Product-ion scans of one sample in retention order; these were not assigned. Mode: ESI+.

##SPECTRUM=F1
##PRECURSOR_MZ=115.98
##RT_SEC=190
m/z	Abund
104.94	208
114.46	1000
END

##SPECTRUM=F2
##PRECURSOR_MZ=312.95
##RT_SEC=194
m/z	Abund
103.10	197
189.13	227
192.89	197
200.88	223
215.89	238
218.90	338
223.89	223
224.90	242
225.40	223
235.90	242
237.37	309
242.90	238
251.93	223
252.94	219
255.37	212
257.93	219
258.90	848
259.90	242
269.92	431
272.90	197
274.40	219
276.91	1000
276.96	312
277.92	238
283.22	227
287.91	219
294.85	201
294.92	699
END

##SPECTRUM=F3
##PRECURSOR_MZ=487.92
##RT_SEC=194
m/z	Abund
230.83	301
258.96	324
286.88	335
293.88	318
296.86	381
314.85	341
332.86	369
341.89	318
345.16	307
353.82	335
359.33	347
369.87	386
370.86	312
378.09	324
383.83	381
390.51	420
392.82	534
393.83	750
398.02	307
398.39	415
401.75	312
410.85	494
411.84	318
412.84	341
422.87	324
428.86	1000
429.85	426
447.84	398
END

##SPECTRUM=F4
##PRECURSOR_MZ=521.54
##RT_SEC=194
m/z	Abund
127.04	238
271.90	234
321.88	246
350.91	286
359.87	242
368.47	238
370.33	254
386.48	298
389.53	270
389.85	238
395.49	468
417.84	266
419.13	254
419.83	242
424.48	369
429.13	274
438.83	286
442.49	583
442.99	238
443.94	325
451.49	381
480.48	583
480.98	266
489.49	298
498.50	1000
498.99	433
499.11	254
508.00	250
END

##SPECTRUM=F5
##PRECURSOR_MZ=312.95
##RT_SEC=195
m/z	Abund
120.08	239
134.92	243
158.93	312
180.18	234
193.00	239
203.92	234
204.90	243
207.90	234
209.88	239
214.87	271
215.90	275
218.93	252
232.87	266
239.36	239
241.30	234
247.37	266
258.90	1000
259.90	362
260.89	316
264.38	459
264.87	266
270.92	275
272.88	298
276.91	1000
278.91	454
286.90	408
294.92	550
296.20	284
END

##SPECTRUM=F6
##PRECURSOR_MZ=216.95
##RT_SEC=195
m/z	Abund
55.55	396
100.99	483
108.96	342
117.92	349
122.95	356
122.98	342
125.94	342
128.99	349
139.96	356
140.92	423
146.92	477
148.91	356
155.92	497
157.92	349
158.94	396
163.93	376
164.93	711
169.94	436
170.02	356
173.92	429
176.92	443
180.94	396
182.94	557
184.03	356
198.93	1000
200.95	477
202.94	342
216.95	899
END

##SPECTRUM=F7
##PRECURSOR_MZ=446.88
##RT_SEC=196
m/z	Abund
69.31	645
205.01	667
223.92	527
252.87	688
254.92	591
282.85	548
294.38	667
295.91	538
304.89	527
312.86	602
331.34	591
334.87	1000
335.82	709
337.32	688
341.88	516
342.37	570
343.11	516
351.37	634
353.84	559
360.82	667
364.81	516
366.47	548
373.83	538
392.83	677
393.84	527
395.82	613
410.90	613
419.18	527
END

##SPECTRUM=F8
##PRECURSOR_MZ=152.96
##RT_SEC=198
m/z	Abund
58.38	268
66.87	205
97.00	253
109.08	221
109.09	226
115.05	205
115.29	232
116.93	1000
117.93	200
117.95	295
134.94	405
135.93	137
136.99	200
146.97	242
150.94	226
152.95	232
END

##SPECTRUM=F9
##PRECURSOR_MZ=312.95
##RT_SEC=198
m/z	Abund
140.93	167
161.08	164
166.96	144
188.92	164
207.88	153
208.90	156
214.00	144
214.44	175
219.92	150
224.90	214
234.91	164
235.42	144
241.92	156
244.42	144
245.88	294
251.92	161
258.90	833
259.89	206
260.90	236
261.92	153
267.93	192
273.88	208
276.91	1000
281.89	147
286.90	211
290.88	144
292.90	144
294.92	264
END

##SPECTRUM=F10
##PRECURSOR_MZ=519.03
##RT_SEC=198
m/z	Abund
214.93	256
218.09	265
312.47	645
339.48	270
350.46	246
374.15	251
377.17	251
377.48	280
386.49	460
387.81	275
422.48	308
424.48	1000
433.46	464
433.97	355
440.61	256
442.31	261
442.48	844
443.49	256
445.51	256
451.49	407
480.48	294
480.55	270
480.81	246
498.49	422
498.60	280
499.02	251
507.53	303
508.00	280
END

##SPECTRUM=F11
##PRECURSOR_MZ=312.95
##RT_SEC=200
m/z	Abund
104.17	109
128.93	109
147.01	117
162.43	125
166.94	105
202.48	119
213.91	115
214.91	210
228.92	129
229.41	111
242.90	109
252.38	109
255.87	113
258.90	361
261.42	117
272.43	105
272.91	111
276.91	1000
277.91	131
278.91	149
281.89	105
290.90	312
293.63	113
294.92	314
295.92	258
296.91	153
299.91	129
304.81	109
END

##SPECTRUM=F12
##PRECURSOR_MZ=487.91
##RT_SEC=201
m/z	Abund
219.02	222
257.16	226
312.08	222
314.86	352
314.93	218
332.87	544
333.88	222
335.88	218
342.87	255
351.38	255
364.17	293
369.15	218
374.81	276
374.83	280
376.81	230
378.35	226
379.86	284
392.84	473
401.25	230
402.70	255
403.96	218
410.84	941
412.84	452
413.90	251
414.82	243
428.85	1000
440.13	239
446.85	372
END

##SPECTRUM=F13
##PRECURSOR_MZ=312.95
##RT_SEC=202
m/z	Abund
60.01	190
105.07	175
151.05	163
186.92	166
196.92	166
197.91	163
207.42	169
215.93	172
221.95	175
230.91	193
232.14	175
236.87	166
245.87	344
251.43	163
258.90	782
260.90	215
263.88	184
269.94	169
272.89	255
276.91	1000
277.91	209
278.56	184
278.91	341
286.91	166
290.90	322
292.88	187
294.93	672
312.86	199
END

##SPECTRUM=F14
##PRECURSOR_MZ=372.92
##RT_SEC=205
m/z	Abund
127.04	289
134.94	274
192.40	289
194.90	264
195.90	315
225.91	264
237.13	254
239.86	264
242.40	360
247.91	315
255.37	274
257.54	254
264.85	335
270.19	360
274.55	279
285.88	300
285.92	269
300.38	294
311.88	305
315.90	264
318.86	858
320.87	396
336.88	559
338.89	386
346.59	269
354.89	1000
355.89	543
356.87	360
END

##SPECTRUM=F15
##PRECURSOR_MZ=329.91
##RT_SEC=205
m/z	Abund
113.99	475
119.09	525
120.08	495
120.52	677
144.10	565
163.11	697
173.14	565
173.94	565
175.10	485
183.57	677
206.89	586
213.89	1000
227.36	475
232.92	485
237.90	505
238.87	505
242.91	626
245.02	646
245.86	475
246.36	495
247.88	778
254.88	687
262.90	576
268.91	748
279.88	525
290.91	606
304.90	525
309.38	525
END

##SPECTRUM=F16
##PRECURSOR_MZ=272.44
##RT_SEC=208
m/z	Abund
108.81	373
119.09	360
120.09	393
140.96	393
142.01	347
170.93	433
194.91	567
198.93	667
203.91	367
204.94	347
206.89	380
210.93	353
212.92	460
214.92	820
215.89	373
216.94	540
221.93	453
224.91	620
225.95	380
232.93	420
234.96	1000
241.91	373
243.04	360
252.39	420
260.92	407
261.99	420
263.01	347
268.91	387
END

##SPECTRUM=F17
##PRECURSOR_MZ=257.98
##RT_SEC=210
m/z	Abund
47.23	195
88.95	226
107.09	188
115.97	199
124.98	373
125.98	223
145.82	185
145.95	185
147.41	188
154.97	209
158.93	477
166.90	185
186.40	209
194.91	265
196.90	195
198.93	1000
199.92	498
200.92	233
212.92	230
216.94	422
218.94	185
223.44	188
223.93	206
227.13	192
230.92	240
234.95	543
236.96	202
254.88	209
END

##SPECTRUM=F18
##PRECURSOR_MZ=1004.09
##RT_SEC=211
m/z	Abund
158.08	163
175.71	67
179.11	79
195.06	112
253.98	163
274.93	208
744.62	343
818.73	101
826.67	191
832.11	157
845.13	202
845.61	247
905.80	141
915.75	270
926.13	146
932.78	214
938.60	174
943.98	1000
944.07	191
944.14	169
944.99	343
945.23	73
945.99	169
946.62	146
947.08	96
950.81	118
964.69	174
988.58	197
END

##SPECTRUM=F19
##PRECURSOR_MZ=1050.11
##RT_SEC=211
m/z	Abund
74.28	140
98.23	177
123.94	112
129.05	1000
130.17	200
132.90	195
167.14	70
762.73	172
782.28	181
809.15	242
842.20	274
851.44	135
859.62	153
871.72	191
879.62	316
895.10	116
895.56	200
897.00	186
900.88	130
913.55	195
920.58	126
921.97	107
922.68	149
929.96	191
943.99	205
945.03	74
966.57	126
1010.96	84
END

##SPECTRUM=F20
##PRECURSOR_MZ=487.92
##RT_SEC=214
m/z	Abund
90.65	231
132.09	231
167.91	231
173.90	236
204.93	258
213.12	262
246.60	231
263.89	249
304.45	244
314.86	373
321.87	244
325.20	244
328.88	231
338.90	324
350.86	307
368.82	244
384.77	236
392.83	1000
394.81	253
394.85	293
405.30	253
408.86	231
410.84	782
418.47	267
428.85	542
429.84	498
430.87	391
431.85	427
END

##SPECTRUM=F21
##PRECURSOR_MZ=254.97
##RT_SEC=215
m/z	Abund
48.54	77
88.32	77
126.46	80
138.96	114
140.85	80
140.92	126
144.91	86
159.10	80
165.89	91
167.90	117
176.89	104
176.91	100
177.89	80
180.92	233
186.42	103
196.90	94
198.41	88
198.93	1000
199.93	98
200.93	128
203.67	94
212.92	100
214.93	89
216.94	487
218.94	125
232.93	80
234.95	360
235.95	98
END

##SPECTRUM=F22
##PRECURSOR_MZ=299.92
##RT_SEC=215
m/z	Abund
122.98	348
149.43	342
165.06	335
170.13	329
176.99	366
186.93	491
205.93	385
207.90	373
215.90	373
222.91	422
230.40	342
231.94	329
233.91	460
234.42	379
234.90	410
238.92	348
242.90	1000
243.90	404
247.91	366
251.93	323
252.88	342
254.87	354
254.89	354
254.92	360
255.89	366
261.09	323
263.89	329
291.90	354
END

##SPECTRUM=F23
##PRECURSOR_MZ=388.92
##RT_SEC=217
m/z	Abund
149.03	276
234.39	247
245.83	222
254.87	239
261.11	280
278.04	222
280.37	226
290.90	264
292.22	264
293.86	222
297.88	260
299.36	276
299.90	222
300.89	305
301.88	247
303.87	239
310.89	239
318.89	314
328.89	360
329.89	1000
334.85	222
336.88	364
341.90	260
343.81	243
346.90	506
348.88	230
352.89	255
354.88	243
END

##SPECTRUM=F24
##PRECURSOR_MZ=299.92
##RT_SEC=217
m/z	Abund
58.00	575
91.74	681
129.10	542
155.92	670
184.94	873
194.91	1000
204.92	553
208.68	681
210.95	617
212.92	713
215.91	585
216.90	670
222.43	649
225.90	734
233.89	617
233.94	627
239.88	660
247.90	542
251.91	840
252.91	553
254.07	596
257.24	553
257.92	553
260.89	542
264.83	575
272.90	585
291.60	734
292.91	575
END

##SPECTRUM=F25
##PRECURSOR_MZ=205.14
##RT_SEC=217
m/z	Abund
50.67	205
60.52	201
86.80	225
90.99	181
97.99	205
104.95	337
116.98	205
118.93	277
119.15	189
120.96	1000
129.45	189
138.96	337
139.95	249
142.97	209
145.95	229
155.92	233
156.92	225
156.94	285
157.48	205
161.93	213
164.93	217
165.43	225
167.45	265
174.98	185
175.47	209
178.00	197
178.04	225
201.46	237
END

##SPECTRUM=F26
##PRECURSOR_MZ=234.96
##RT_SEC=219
m/z	Abund
52.02	108
117.93	102
118.57	95
120.96	105
140.92	131
147.43	85
155.92	166
157.92	89
160.91	93
163.43	100
164.92	216
167.93	110
172.93	93
175.94	92
180.92	231
182.94	92
185.91	111
193.91	87
198.93	1000
199.93	216
200.96	92
203.92	92
208.93	251
216.94	180
218.94	93
221.93	85
223.93	98
234.95	202
END

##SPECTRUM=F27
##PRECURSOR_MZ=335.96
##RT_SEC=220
m/z	Abund
98.00	223
144.00	215
224.89	207
231.88	219
233.91	247
237.96	207
242.87	191
243.87	199
246.07	215
246.54	239
254.87	203
256.89	259
260.90	203
261.40	203
262.87	211
268.93	219
272.88	327
273.40	243
276.90	1000
276.95	211
281.91	235
284.09	223
294.92	303
297.92	211
299.92	251
299.97	251
314.92	251
321.90	203
END

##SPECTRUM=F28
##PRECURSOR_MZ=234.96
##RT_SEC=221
m/z	Abund
54.34	103
86.91	105
88.80	116
138.97	128
146.07	111
146.92	147
152.95	191
155.92	122
157.93	109
160.91	126
164.92	124
165.42	120
180.92	263
191.95	134
192.44	116
196.93	145
198.93	1000
199.16	120
199.93	204
200.93	258
201.42	107
201.93	107
205.91	116
207.95	105
208.93	158
213.93	118
216.94	576
234.94	315
END

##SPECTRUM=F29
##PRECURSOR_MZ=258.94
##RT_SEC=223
m/z	Abund
88.95	256
89.47	265
98.46	218
106.96	252
115.96	380
124.97	252
125.97	244
133.98	222
136.96	551
154.96	291
164.97	299
166.01	226
177.41	244
179.99	226
180.92	316
182.94	222
189.93	261
194.91	338
196.91	265
198.93	530
199.94	235
199.95	295
200.92	521
208.93	303
212.92	312
216.94	1000
219.98	252
234.95	513
END

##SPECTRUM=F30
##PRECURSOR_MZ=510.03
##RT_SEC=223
m/z	Abund
85.51	426
90.02	426
229.15	639
239.17	631
253.16	410
276.93	385
284.20	1000
341.39	377
352.89	377
381.12	394
393.93	443
397.28	484
408.38	418
410.83	402
417.44	524
428.40	385
428.88	426
430.87	394
431.81	426
440.83	475
442.55	443
445.82	475
449.31	451
479.79	410
490.82	443
490.94	426
493.83	606
506.72	418
END

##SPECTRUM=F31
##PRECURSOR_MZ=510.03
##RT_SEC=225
m/z	Abund
86.09	93
95.37	104
103.07	88
110.07	90
116.07	92
171.12	170
227.17	396
229.16	147
284.20	1000
284.23	221
285.20	126
342.23	90
358.33	99
365.30	112
367.87	109
369.28	190
395.56	90
396.20	86
397.28	228
398.50	92
403.14	109
403.91	86
404.86	157
410.83	142
411.91	104
437.31	90
452.19	86
452.86	95
END

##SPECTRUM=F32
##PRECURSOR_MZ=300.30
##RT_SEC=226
m/z	Abund
175.50	590
191.18	480
194.91	1000
195.91	510
196.90	500
204.93	910
207.68	480
216.91	620
221.92	600
224.90	540
232.89	540
233.90	860
235.17	490
238.91	570
243.92	480
245.87	510
246.87	490
252.77	480
252.92	570
253.90	550
254.90	490
257.44	500
257.93	590
258.93	480
264.89	530
268.39	510
285.24	710
288.12	490
END

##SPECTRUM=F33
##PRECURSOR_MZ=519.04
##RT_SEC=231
m/z	Abund
206.13	269
264.30	313
330.47	275
347.81	297
368.48	445
382.99	269
386.98	533
387.18	269
398.83	302
399.36	286
399.82	291
417.18	324
420.82	324
427.80	308
434.82	280
436.80	302
439.79	341
442.49	286
442.99	368
451.35	412
451.48	396
480.47	527
489.48	269
496.31	313
498.49	1000
498.58	302
507.52	401
508.02	291
END

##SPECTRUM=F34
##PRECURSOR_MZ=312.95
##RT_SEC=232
m/z	Abund
72.87	164
97.99	158
154.96	164
190.57	167
209.37	155
214.91	221
233.89	264
234.55	191
250.90	200
253.07	170
253.91	170
255.88	297
258.90	161
264.39	167
265.88	182
267.87	167
270.92	209
272.42	170
275.40	185
276.91	1000
278.91	424
281.90	179
286.89	251
287.40	167
292.88	167
294.92	267
295.24	179
296.20	173
END

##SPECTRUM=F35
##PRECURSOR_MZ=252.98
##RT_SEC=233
m/z	Abund
87.63	73
89.61	89
98.71	85
136.94	78
140.91	126
154.95	76
155.92	141
156.92	80
157.45	76
177.41	74
177.90	76
180.92	120
185.90	173
187.90	77
194.91	204
196.90	88
198.93	1000
199.10	81
199.94	145
200.92	96
209.51	84
210.98	74
212.92	196
216.94	519
217.38	77
218.96	74
234.95	242
235.01	82
END

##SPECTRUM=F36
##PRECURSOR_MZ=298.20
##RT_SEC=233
m/z	Abund
109.11	272
119.40	228
130.06	219
140.15	303
140.92	245
180.97	237
183.15	237
192.90	223
194.91	357
195.91	232
212.92	214
214.92	1000
215.09	241
216.92	219
217.88	268
222.93	254
223.90	250
233.91	286
241.15	335
243.94	268
244.16	228
247.11	219
251.60	237
256.88	228
260.90	295
272.26	250
280.90	237
290.91	290
END

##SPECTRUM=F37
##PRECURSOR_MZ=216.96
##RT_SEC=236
m/z	Abund
97.00	230
100.23	230
112.93	252
125.93	216
132.91	225
137.93	230
138.97	221
140.96	243
152.95	257
155.93	279
156.01	239
156.42	230
161.98	216
166.04	225
166.96	243
171.95	297
173.93	514
175.95	261
176.94	356
179.99	279
180.45	261
182.94	275
184.95	234
197.01	270
198.94	1000
200.95	532
208.93	261
216.94	401
END

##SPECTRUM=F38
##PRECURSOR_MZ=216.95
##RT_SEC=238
m/z	Abund
116.93	730
120.97	487
130.01	461
134.94	835
140.92	669
146.91	478
153.94	557
157.06	469
157.24	469
157.44	530
157.93	722
158.93	1000
161.98	435
164.93	530
166.94	504
168.96	469
169.05	435
169.44	469
173.93	756
174.16	452
180.92	826
182.94	617
184.95	487
185.95	530
191.94	513
194.95	461
198.93	861
216.94	617
END

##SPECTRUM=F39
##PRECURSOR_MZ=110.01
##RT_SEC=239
m/z	Abund
54.37	1000
99.86	116
END

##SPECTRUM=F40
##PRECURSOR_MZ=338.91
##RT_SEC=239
m/z	Abund
182.94	400
230.94	408
237.90	546
244.86	423
251.91	408
251.94	500
254.89	423
256.97	408
260.91	623
264.90	446
269.92	1000
272.38	446
272.89	715
274.94	423
276.90	485
278.37	485
278.91	823
280.23	392
280.93	769
290.90	431
291.41	408
291.89	469
295.21	677
296.87	523
296.93	423
305.93	408
311.42	392
313.21	400
END

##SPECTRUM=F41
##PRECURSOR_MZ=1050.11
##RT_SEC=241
m/z	Abund
113.02	176
129.05	1000
129.56	42
130.05	135
132.90	135
196.97	112
221.12	122
225.15	128
307.23	93
525.20	122
726.83	141
873.22	115
897.79	64
925.62	80
936.94	61
943.95	96
944.00	103
951.70	58
959.32	160
960.60	122
965.34	163
976.62	70
982.85	51
982.94	103
996.56	64
1023.99	87
END

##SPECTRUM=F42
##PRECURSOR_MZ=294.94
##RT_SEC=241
m/z	Abund
115.83	602
134.94	816
158.93	796
178.98	602
184.90	551
185.91	561
214.92	1000
215.42	582
216.88	643
217.39	602
227.88	571
229.94	551
230.03	745
233.91	663
240.91	612
246.90	684
250.87	663
251.99	592
252.41	571
257.97	816
258.97	765
269.93	602
270.93	653
271.93	949
276.00	633
276.90	786
277.92	582
284.41	551
END

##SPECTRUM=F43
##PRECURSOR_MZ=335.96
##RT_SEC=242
m/z	Abund
98.00	526
100.08	526
118.92	414
185.66	474
215.89	431
224.87	595
224.93	414
242.91	440
245.85	440
246.37	483
246.87	509
258.89	1000
260.91	431
273.92	517
275.87	466
276.91	811
277.18	517
277.57	466
277.91	483
278.87	535
284.38	517
286.91	457
291.41	681
294.92	500
295.19	431
299.91	500
304.88	517
316.90	543
END

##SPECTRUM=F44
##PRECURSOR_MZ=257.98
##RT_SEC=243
m/z	Abund
84.62	287
106.96	236
115.96	431
127.95	259
140.93	412
158.93	454
178.91	278
180.92	398
180.94	236
185.08	236
191.91	269
194.91	741
198.93	981
198.97	241
199.93	245
200.93	611
200.96	255
207.07	306
208.92	588
213.91	231
216.94	1000
217.93	338
220.94	315
221.94	241
222.93	231
235.95	250
236.95	366
252.96	523
END

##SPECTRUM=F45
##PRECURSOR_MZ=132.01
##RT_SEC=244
m/z	Abund
50.09	234
58.45	389
73.36	143
88.96	314
89.10	103
96.99	189
97.96	229
98.02	51
98.13	57
98.96	286
106.96	337
110.97	200
115.97	326
116.93	1000
116.96	491
117.83	57
118.93	223
120.76	240
120.93	223
120.94	131
124.98	263
END

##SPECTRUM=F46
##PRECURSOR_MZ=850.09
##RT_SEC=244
m/z	Abund
201.11	385
394.02	422
397.60	303
443.22	339
480.29	248
521.96	422
557.80	486
596.22	266
644.76	248
658.34	431
677.44	523
690.69	293
706.63	284
708.24	339
711.77	404
734.64	422
736.17	459
767.64	312
776.60	404
790.99	275
795.90	248
808.00	1000
808.10	339
808.98	284
809.04	578
813.17	229
816.79	239
850.05	303
END

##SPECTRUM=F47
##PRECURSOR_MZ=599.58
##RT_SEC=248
m/z	Abund
67.03	238
104.10	216
140.15	243
203.05	222
292.90	222
345.36	216
358.65	265
368.48	341
386.48	254
396.30	243
402.65	292
412.48	330
422.81	297
458.03	286
463.26	254
464.76	303
474.78	227
477.78	216
499.82	216
506.28	211
508.69	270
516.74	232
520.39	232
532.03	303
538.77	238
552.78	232
562.82	260
599.55	1000
END

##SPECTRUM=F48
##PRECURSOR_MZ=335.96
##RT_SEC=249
m/z	Abund
53.86	239
136.97	299
144.03	279
147.11	249
194.92	254
230.05	284
233.90	308
239.09	279
242.91	353
243.41	289
254.93	269
256.87	264
260.91	293
267.86	254
274.43	244
276.09	259
276.91	1000
277.91	293
281.90	284
286.59	269
289.88	423
290.90	507
294.91	696
296.08	289
302.53	274
305.85	269
313.23	264
317.93	871
END

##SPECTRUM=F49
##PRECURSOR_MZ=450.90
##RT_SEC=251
m/z	Abund
157.05	500
284.88	735
297.85	469
304.38	490
306.16	531
306.28	612
311.15	521
315.17	663
320.97	479
325.36	500
325.55	592
326.39	531
326.84	531
334.89	612
343.83	490
347.87	510
356.35	633
358.10	500
359.89	561
372.34	582
376.83	541
378.85	735
386.32	551
389.87	490
395.88	531
396.86	1000
414.86	612
416.85	908
END

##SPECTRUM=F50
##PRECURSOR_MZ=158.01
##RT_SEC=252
m/z	Abund
88.96	1000
91.06	435
96.93	446
97.96	717
98.95	685
106.97	598
107.46	565
110.03	554
112.99	511
113.91	467
115.97	489
116.47	543
116.93	891
116.98	565
118.96	511
120.70	457
120.96	652
124.97	446
133.98	457
134.47	587
134.94	576
136.97	478
138.95	859
140.96	446
142.96	446
145.49	554
148.95	750
155.98	576
END

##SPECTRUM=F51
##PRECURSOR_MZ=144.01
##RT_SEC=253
m/z	Abund
55.84	324
67.17	361
89.61	398
97.96	472
104.01	352
104.95	370
106.96	1000
115.97	491
116.93	769
116.98	537
117.07	315
117.15	120
119.60	259
120.94	435
127.86	472
128.05	491
131.71	120
132.67	120
133.98	509
134.94	370
138.94	333
138.96	370
138.98	287
END

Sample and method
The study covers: Acropora yongei, Pocillopora damicornis, Bryopsis, Halimeda
MS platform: maXis
Study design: Laboratory experiment in which the coral Acropora yongei was placed in direct and indirect interaction with two algae species, another coral species, and cold temperature. The design tests how these interactions alter coral and algal metabolite profiles.
Method: maXis instrument
Study: coral-algae laboratory interaction experiments
